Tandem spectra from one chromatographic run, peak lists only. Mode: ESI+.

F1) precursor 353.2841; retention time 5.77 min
Main peaks (over 25%):
149.1011, 331.2985
Other peaks (up to 25%):
113.0741, 117.0723, 122.0348, 193.0735, 208.1042, 237.1988, 293.1709, 295.2801, 307.3037, 313.2713, 325.1237, 345.3213, 351.0943, 351.1404, 351.1783, 351.2157, 351.2498

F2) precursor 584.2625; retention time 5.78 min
Main peaks (over 25%):
299.1389, 584.2623
Other peaks (up to 25%):
211.0860, 227.1168, 271.1437, 283.1066, 284.1143, 286.1314, 287.1349, 297.1226, 298.1286, 300.1420, 301.1440, 582.2473

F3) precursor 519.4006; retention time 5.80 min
Main peaks (over 25%):
239.1609, 303.2293, 519.4036
Other peaks (up to 25%):
116.9673, 166.8807, 185.0125, 197.1502, 203.8751, 205.0156, 225.0509, 237.1474, 240.1622, 257.1770, 280.9375, 282.9055, 304.2401, 322.0853, 345.2741, 377.2622, 380.9803, 403.0970, 403.3532, 423.1123, 438.1237, 441.1315, 479.3488, 495.1511, 517.3776

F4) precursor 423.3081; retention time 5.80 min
Main peaks (over 25%):
359.2138, 361.2035, 377.2240, 395.2285, 423.3130
Other peaks (up to 25%):
140.0000, 156.9798, 167.0280, 169.0531, 170.9977, 172.9794, 173.0101, 174.9886, 209.0812, 213.0155, 213.0398, 223.0934, 237.1151, 277.1436, 341.2025, 343.1856, 379.2246, 396.2318, 397.2265, 400.2390, 401.2364, 421.2380, 421.3185

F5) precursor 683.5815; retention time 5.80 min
Main peaks (over 25%):
353.2868, 354.2859
Other peaks (up to 25%):
250.0457, 299.1398, 305.0946, 323.1094, 329.2441, 331.1003, 351.2446, 352.2787, 355.2812, 369.3484, 509.1435, 515.1093, 523.0964, 556.1185, 618.1258, 641.1889, 642.1832, 643.1766, 643.5934, 644.2068, 649.9597, 670.2586, 680.1645, 681.4003, 681.6693, 683.5917

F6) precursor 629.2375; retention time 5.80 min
Main peaks (over 25%):
331.1048, 343.1021, 629.2318
Other peaks (up to 25%):
195.0756, 223.0640, 241.0007, 275.1256, 283.1108, 295.1459, 304.0768, 327.1572, 332.0999, 344.1137, 371.1007, 372.7908, 373.2922, 387.2970, 391.1818, 430.0944, 446.1113, 494.3939, 498.3004, 569.4692, 581.3247, 583.2399, 584.4150, 615.0007, 627.4194

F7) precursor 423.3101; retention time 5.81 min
Main peaks (over 25%):
213.0437, 343.1920, 359.2095, 361.2013, 377.2188, 395.2322, 396.2314, 397.2313, 421.2350, 421.3380, 423.3074
Other peaks (up to 25%):
90.9776, 181.0520, 231.0701, 249.1093, 259.0850, 341.2044, 342.2050, 360.2078, 361.1599, 371.7293, 377.0547, 378.2263, 379.2169, 382.6572, 400.2407, 418.2449, 421.1951

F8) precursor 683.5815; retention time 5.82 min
Main peaks (over 25%):
353.2845, 354.2872
Other peaks (up to 25%):
153.0867, 167.0362, 271.1402, 301.1368, 329.2463, 335.2508, 345.1819, 355.0586, 355.2895, 369.3532, 370.3546, 395.2337, 401.1573, 428.2256, 435.1866, 522.1953, 527.4922, 600.2034, 626.3840, 635.1848, 641.1727, 643.1912, 644.1888, 664.4451, 681.5014, 681.5408

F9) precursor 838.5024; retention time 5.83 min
Main peaks (over 25%):
124.9999, 184.0734, 764.4173, 834.6005, 835.5913, 835.6761, 836.6216, 836.6615
Other peaks (up to 25%):
184.0430, 219.1750, 245.0845, 284.8187, 291.0422, 305.1337, 438.3466, 557.9299, 652.6684, 691.1212, 694.5954, 705.4821, 710.8824, 721.4857, 775.5279, 776.6112, 777.5835, 782.4233, 821.4949, 836.5701

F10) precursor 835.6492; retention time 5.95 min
Main peaks (over 25%):
184.0737
Other peaks (up to 25%):
146.9838, 185.0759, 229.0092, 277.9678, 284.8165, 291.1910, 293.1706, 524.3571, 548.8076, 575.5109, 649.5131, 652.6021, 653.5864, 653.6353, 654.6260, 657.6114, 773.5053, 774.5789, 776.5950, 777.6033, 790.6715, 807.6176, 832.5894, 832.6656, 832.9479, 833.5984, 833.6514

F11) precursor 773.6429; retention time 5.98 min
Main peaks (over 25%):
184.0724
Other peaks (up to 25%):
133.8951, 149.0967, 185.0750, 247.1831, 276.7877, 279.1036, 368.1154, 378.9516, 388.7235, 461.2945, 478.2115, 519.9191, 534.2240, 599.4195, 605.6946, 608.6048, 614.6138, 630.6355, 634.6312, 643.6015, 709.5312, 729.0338, 751.5425, 756.6512, 758.8362, 769.5790, 773.6476

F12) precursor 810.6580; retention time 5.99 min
Main peaks (over 25%):
184.0732
Other peaks (up to 25%):
146.9790, 185.0765, 186.0786, 627.5284, 749.5194, 750.5851, 751.5463, 752.5251, 806.5687, 807.5734, 807.6268, 808.5851

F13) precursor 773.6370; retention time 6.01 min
Main peaks (over 25%):
184.0728
Other peaks (up to 25%):
146.9068, 185.0741, 243.9375, 253.0257, 320.8756, 371.1085, 382.3011, 396.1302, 397.3305, 415.0158, 444.7083, 461.9612, 480.6877, 505.3599, 510.3592, 546.6509, 572.8082, 613.0022, 616.4822, 703.5618, 710.4952, 744.4287, 769.5175, 769.5908, 770.3809, 770.5880, 771.6142

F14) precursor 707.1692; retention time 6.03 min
Main peaks (over 25%):
707.1709
Other peaks (up to 25%):
140.0683, 190.9056, 225.0623, 268.0002, 268.9937, 284.0367, 297.0898, 300.0927, 323.1507, 336.9957, 356.0734, 357.0631, 361.7577, 371.1047, 372.0983, 373.1071, 374.0985, 431.0803, 432.0754, 432.9492, 446.1200, 456.7236, 481.6931, 521.1494, 582.6051, 663.4593, 704.5657

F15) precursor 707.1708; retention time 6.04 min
Main peaks (over 25%):
707.1696
Other peaks (up to 25%):
126.0283, 200.8618, 223.0654, 225.0458, 266.9003, 284.8155, 336.2574, 369.3602, 371.0879, 372.0986, 373.0922, 429.0964, 430.0859, 431.0838, 432.0858, 436.3083, 445.1138, 446.1220, 447.1166, 615.4637, 616.5015, 659.1045, 695.2128, 704.5743, 705.2159, 705.5341, 705.5987

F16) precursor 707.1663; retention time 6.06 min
Main peaks (over 25%):
707.1757
Other peaks (up to 25%):
107.9680, 167.0621, 194.9330, 207.0686, 223.0637, 229.0027, 282.2640, 284.8119, 357.0656, 358.0766, 371.0973, 371.7990, 373.1063, 444.7219, 447.1194, 537.6415, 591.0521, 616.4844, 629.0459, 648.2368, 703.4808, 703.5608, 703.7391, 704.4171, 704.5510, 704.6071, 705.5774

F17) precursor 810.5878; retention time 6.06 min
Main peaks (over 25%):
184.0729
Other peaks (up to 25%):
124.9963, 146.9821, 185.0789, 626.5820, 627.5403, 627.5878, 747.5156, 750.5870, 751.5223, 751.5834, 752.5305, 806.5737, 807.5823, 807.6337, 808.6046

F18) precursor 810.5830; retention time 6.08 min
Main peaks (over 25%):
184.0729
Other peaks (up to 25%):
124.9989, 146.9810, 185.0757, 626.5914, 627.5296, 748.5733, 750.5733, 751.5270, 752.5271, 806.5703, 807.6330, 808.5743

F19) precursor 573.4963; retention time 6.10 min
Main peaks (over 25%):
573.4916
Other peaks (up to 25%):
117.0907, 125.0222, 140.0644, 151.0739, 190.8874, 264.1306, 267.0299, 277.2668, 279.2337, 285.8139, 313.1666, 321.1303, 321.8070, 344.7744, 348.1542, 352.0017, 363.1743, 365.3096, 383.2086, 407.1731, 415.2808, 515.3994, 570.5934, 571.2822, 571.3785, 571.4254, 571.4608

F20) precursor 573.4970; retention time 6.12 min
Main peaks (over 25%):
573.4997
Other peaks (up to 25%):
206.9189, 217.0511, 226.9508, 281.0935, 299.2881, 331.2154, 337.2327, 342.7663, 344.7696, 352.7939, 367.1747, 403.7361, 404.7183, 406.1683, 425.8048, 431.2583, 486.9697, 514.4238, 529.4546, 531.2707, 541.4416, 551.9913, 552.5096, 569.9675, 570.5693, 571.4075, 571.5098

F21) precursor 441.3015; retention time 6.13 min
Main peaks (over 25%):
80.9476, 124.0426, 149.0775, 162.9100, 184.2073, 185.2093, 191.9072, 219.1792, 226.0821, 249.8858, 250.9082, 267.0733, 288.0773, 315.0169, 315.1609, 321.0077, 330.2769, 355.2207, 365.1504, 368.0349, 372.1083, 439.2266, 439.3377

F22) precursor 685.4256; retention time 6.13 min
Main peaks (over 25%):
121.0099, 190.9034, 274.8396, 299.0659, 317.2055, 318.2094, 342.7907, 342.9852, 343.7719, 347.0037, 356.0673, 401.3365, 415.8602, 464.2659, 517.4178, 519.2694, 520.9347, 566.6034, 568.2438, 591.1617, 613.4742, 623.9805, 663.4136, 682.3226, 682.4508, 682.9578, 683.4391, 683.4929

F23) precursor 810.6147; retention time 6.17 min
Main peaks (over 25%):
184.0732
Other peaks (up to 25%):
146.9781, 184.0255, 185.0786, 605.5568, 626.5843, 627.5966, 750.5685, 751.5269, 751.5743, 752.5242, 806.5614, 807.5628, 807.6224, 808.5911

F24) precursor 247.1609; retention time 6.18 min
Main peaks (over 25%):
124.0870
Other peaks (up to 25%):
118.9701, 125.0859, 149.0893, 189.1391, 206.1422, 208.1402, 219.1236, 222.8632, 233.8789, 235.8992, 247.1641

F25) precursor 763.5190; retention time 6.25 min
Main peaks (over 25%):
101.0698, 184.0724
Other peaks (up to 25%):
80.9471, 90.9774, 107.9685, 125.0011, 135.0576, 158.9619, 184.7818, 185.0770, 185.1582, 253.0328, 383.2227, 383.3302, 432.9939, 563.5363, 585.5257, 595.4344, 619.5371, 634.1697, 677.0149, 683.6985, 759.5775, 760.5838, 761.6121, 761.6362, 761.8787, 762.0123

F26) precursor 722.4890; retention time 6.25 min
Main peaks (over 25%):
685.4350, 686.4399
Other peaks (up to 25%):
80.9455, 184.0756, 240.9661, 246.8493, 310.3050, 327.0771, 357.1961, 358.7880, 452.7197, 481.3194, 495.2584, 499.3621, 510.0266, 517.4528, 551.3379, 552.3410, 553.3232, 559.4767, 607.3970, 608.3815, 656.7100, 663.4543, 664.4559, 682.8758, 720.5400, 720.5916

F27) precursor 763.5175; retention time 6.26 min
Main peaks (over 25%):
101.0707, 184.0738
Other peaks (up to 25%):
102.0752, 180.8745, 185.0717, 186.0821, 202.0442, 211.0956, 256.8217, 272.8345, 305.9758, 350.1022, 356.8002, 370.7911, 385.2897, 481.2362, 519.2599, 555.9097, 575.5110, 630.4975, 651.7100, 672.4796, 691.5385, 748.5581, 759.6213, 760.5692, 761.5850, 761.8869

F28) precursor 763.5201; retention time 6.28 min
Main peaks (over 25%):
101.0708, 184.0733
Other peaks (up to 25%):
173.0795, 183.1987, 185.0777, 220.9497, 221.0662, 222.8716, 251.0204, 284.8146, 285.8082, 315.2707, 322.3429, 344.1942, 368.8736, 422.8944, 425.9850, 435.2854, 481.3981, 555.7386, 595.1669, 607.4096, 646.5430, 664.4595, 759.5782, 760.5806, 761.4993, 761.5969

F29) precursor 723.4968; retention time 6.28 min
Main peaks (over 25%):
685.4360, 686.4373
Other peaks (up to 25%):
147.1231, 327.0757, 344.7693, 369.3680, 395.3108, 495.2636, 551.3271, 552.3234, 582.9963, 607.3896, 607.8909, 608.3826, 656.0236, 663.4572, 664.4594, 664.5373, 665.4513, 685.3307, 687.4446, 703.4451, 720.5989, 720.7247, 721.5110

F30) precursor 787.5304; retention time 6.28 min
Main peaks (over 25%):
184.0729
Other peaks (up to 25%):
86.0980, 123.0919, 124.0881, 185.0757, 495.2608, 663.4566, 664.4609, 731.4963, 783.6041, 784.4722, 784.5854, 785.5930, 785.6498

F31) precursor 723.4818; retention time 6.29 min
Main peaks (over 25%):
685.4353, 686.4375
Other peaks (up to 25%):
186.0788, 439.2043, 495.2677, 496.2832, 551.3279, 552.3286, 607.3929, 608.3981, 610.4122, 663.4545, 664.4504, 684.4592, 685.3576, 685.5264, 685.7030, 687.4479, 688.6562, 703.4500

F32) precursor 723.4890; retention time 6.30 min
Main peaks (over 25%):
685.4348, 686.4360
Other peaks (up to 25%):
372.8567, 439.2083, 440.2042, 495.2780, 551.3235, 607.3892, 608.3893, 609.3538, 663.4595, 664.4580, 665.4530, 687.4509, 720.6006, 721.5673

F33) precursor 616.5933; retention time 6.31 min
Main peaks (over 25%):
475.9957, 477.9884, 478.9584, 540.0073, 558.0130
Other peaks (up to 25%):
80.9487, 120.9849, 185.9458, 188.9519, 204.9705, 214.1079, 236.9757, 278.7998, 333.8123, 340.8215, 351.9602, 353.9482, 386.8288, 398.9705, 402.7334, 413.9889, 447.7027, 456.0223, 497.3869, 560.5186, 572.5278, 604.3499, 614.4484

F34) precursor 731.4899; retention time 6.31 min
Main peaks (over 25%):
184.0742, 686.4392, 687.4429, 688.4447
Other peaks (up to 25%):
140.0696, 185.0784, 238.0857, 257.8627, 269.9538, 320.3286, 337.2763, 349.9099, 351.0880, 358.7813, 448.0383, 562.4761, 562.8243, 569.6758, 593.6356, 615.2290, 673.6445, 683.2512, 685.4645, 686.3373, 686.3882, 693.1367, 728.4703, 731.4922

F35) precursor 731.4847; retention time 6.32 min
Main peaks (over 25%):
184.0726, 686.4397, 687.4453
Other peaks (up to 25%):
107.9666, 186.9992, 190.9821, 224.0291, 236.0304, 256.8252, 264.2686, 266.8591, 268.8238, 339.2865, 341.3080, 354.8858, 402.6846, 404.9278, 419.7037, 487.6813, 569.3978, 624.4343, 664.1820, 674.4993, 681.7617, 688.4485, 688.5173, 689.4030, 689.4602

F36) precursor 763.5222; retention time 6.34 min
Main peaks (over 25%):
101.0693, 184.0725
Other peaks (up to 25%):
80.9469, 82.9462, 123.0363, 124.9960, 185.0727, 223.0940, 271.1942, 284.8207, 299.2729, 363.9108, 370.3432, 426.8208, 446.1327, 458.8111, 504.0889, 546.7327, 604.5913, 618.5872, 663.4058, 723.5208, 759.5629, 759.6309, 760.5786, 761.5984, 761.6599, 763.5183

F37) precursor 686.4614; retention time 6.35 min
Main peaks (over 25%):
84.0447, 174.9811, 214.9803, 257.3035, 315.7520, 343.0786, 352.9078, 363.7754, 369.3503, 390.8420, 410.7429, 433.8524, 436.9790, 440.3345, 462.7210, 480.7268, 512.3923, 515.4396, 518.6288, 519.2570, 571.4305, 578.1852, 650.1871, 655.2792, 682.9452, 683.4125, 684.0662, 684.2529

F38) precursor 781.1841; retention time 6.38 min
Main peaks (over 25%):
184.0737, 781.1861
Other peaks (up to 25%):
124.0883, 185.0736, 223.0679, 269.9785, 281.0554, 284.8067, 297.0765, 355.0684, 356.0612, 357.0683, 357.8967, 371.1027, 372.0986, 373.1004, 403.7233, 410.0752, 430.0849, 432.0915, 445.1168, 446.1110, 447.1183, 568.6573, 599.1094, 618.1183, 639.5574, 706.6052

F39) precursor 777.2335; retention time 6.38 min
Main peaks (over 25%):
184.0721, 223.0625, 281.0515, 299.0608, 355.0720, 371.1000, 429.0822, 445.1237
Other peaks (up to 25%):
149.0427, 185.0704, 225.0719, 268.9957, 282.0479, 297.0823, 341.0135, 355.8998, 356.0718, 357.0634, 360.0345, 361.0289, 372.0970, 373.0942, 415.0462, 446.1184, 507.6693, 597.4854, 773.6062, 773.6523

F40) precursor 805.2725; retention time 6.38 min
Main peaks (over 25%):
184.0730
Other peaks (up to 25%):
146.9801, 185.0739, 234.1527, 245.2730, 256.8167, 291.8295, 302.8257, 342.7789, 365.2006, 377.1772, 443.8274, 458.6864, 461.2128, 469.0591, 523.4695, 623.5009, 624.5629, 625.5747, 627.5432, 686.4466, 749.4996, 750.5797, 751.5295, 751.6049, 764.9104, 801.6824, 802.6872

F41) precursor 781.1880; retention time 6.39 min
Main peaks (over 25%):
184.0738, 781.1850
Other peaks (up to 25%):
124.0867, 185.0754, 223.0626, 267.0016, 285.0092, 287.0023, 299.0648, 355.0654, 356.0738, 357.0719, 358.0728, 371.1030, 372.1013, 373.1102, 417.0281, 419.0435, 431.0999, 445.1243, 447.1262, 504.1158, 505.1027, 597.4812, 640.6023, 722.5425, 777.2446, 778.5776

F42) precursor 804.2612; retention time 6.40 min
Main peaks (over 25%):
184.0735
Other peaks (up to 25%):
86.0952, 146.9807, 155.0556, 184.0393, 185.0755, 190.8980, 337.1630, 347.1875, 359.0314, 366.9563, 367.3457, 392.7836, 448.3501, 461.6879, 471.7766, 526.3404, 527.6852, 606.6022, 623.5182, 624.4940, 624.5773, 686.4238, 700.6907, 750.5839, 783.6984, 795.6347, 800.6770

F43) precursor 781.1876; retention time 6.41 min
Main peaks (over 25%):
184.0741, 781.1866
Other peaks (up to 25%):
117.0693, 146.9825, 266.9950, 281.0561, 342.7679, 343.0072, 355.0668, 356.0753, 358.0680, 360.0280, 371.0639, 371.1020, 372.0896, 373.1013, 374.1025, 383.3410, 446.1165, 447.1139, 573.1761, 575.5021, 597.4908, 613.4433, 669.3334, 723.4803, 727.8243, 744.1868

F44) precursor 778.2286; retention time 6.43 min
Main peaks (over 25%):
184.0736, 223.0630, 297.0830, 299.0586, 355.0674, 356.0743, 357.0648, 429.0820, 445.1190, 446.1227, 722.4886, 774.6450
Other peaks (up to 25%):
173.9710, 185.0768, 209.0450, 225.0449, 266.9963, 281.0504, 285.8170, 359.0258, 371.1113, 375.1112, 395.7211, 435.9872, 503.1024, 503.1777, 723.5524, 775.6577

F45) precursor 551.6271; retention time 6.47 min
Main peaks (over 25%):
80.9504, 90.9746, 140.9037, 158.9756, 185.8917, 196.8602, 219.0694, 225.0325, 232.8964, 256.0058, 264.9111, 282.2736, 289.9058, 297.1183, 370.7405, 402.2056, 413.7053, 415.2411, 446.7215, 503.2491, 508.9759, 522.3628, 535.6786

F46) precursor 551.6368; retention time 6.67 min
Main peaks (over 25%):
551.6371
Other peaks (up to 25%):
132.9835, 159.0787, 184.8827, 190.8985, 206.8927, 212.9129, 216.9264, 217.0093, 250.8629, 252.2063, 267.0939, 282.2811, 286.9400, 290.7701, 299.3467, 317.1186, 329.1656, 388.9612, 445.7337, 481.1853, 486.3065, 495.4885, 506.8159, 508.7700, 548.9834, 549.3670, 549.5119

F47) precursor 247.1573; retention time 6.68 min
Main peaks (over 25%):
124.0863
Other peaks (up to 25%):
80.9453, 90.9740, 120.9728, 121.0168, 125.0888, 165.1097, 176.8622, 186.9719, 189.1194, 191.0719, 206.1421, 222.8678, 235.9003

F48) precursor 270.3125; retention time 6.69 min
Main peaks (over 25%):
270.3146
Other peaks (up to 25%):
119.9555

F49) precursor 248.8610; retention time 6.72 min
Main peaks (over 25%):
124.0855
Other peaks (up to 25%):
80.9439, 82.9446, 83.0598, 90.9780, 125.0922, 165.1120, 189.9993, 191.0260, 237.8891, 247.1682, 247.2474

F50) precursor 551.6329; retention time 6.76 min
Main peaks (over 25%):
298.3530, 551.6320
Other peaks (up to 25%):
82.9452, 94.0641, 174.9333, 181.0475, 205.8965, 208.2659, 216.9271, 251.1414, 275.0787, 283.2809, 296.2596, 297.2978, 309.2055, 314.3289, 326.1413, 328.9190, 342.7845, 353.0913, 364.9782, 376.7603, 381.0755, 454.8475, 495.2072, 510.3701, 536.5078

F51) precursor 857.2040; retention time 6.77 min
Main peaks (over 25%):
855.2061, 857.2049
Other peaks (up to 25%):
226.9465, 242.8477, 282.8158, 301.0492, 324.0717, 343.0103, 347.0991, 356.0633, 356.8371, 357.0651, 359.1799, 372.0938, 374.0995, 375.1070, 412.1292, 420.1785, 434.0878, 437.8760, 445.1183, 448.1224, 450.7936, 496.9861, 513.9880, 556.6399, 568.9992, 646.6125

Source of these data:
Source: Homo sapiens
Instrument: maXis
Preparation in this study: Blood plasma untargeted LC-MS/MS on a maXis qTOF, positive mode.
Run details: material: blood plasma; treatment: probe drugs (omeprazole, dextromethorphan, caffeine, midazolam); time: 000 min after dosing; method: LC-MS/MS positive mode maXis; clinical group: before antibiotics
Project: INN - Drug Metabolism Blood
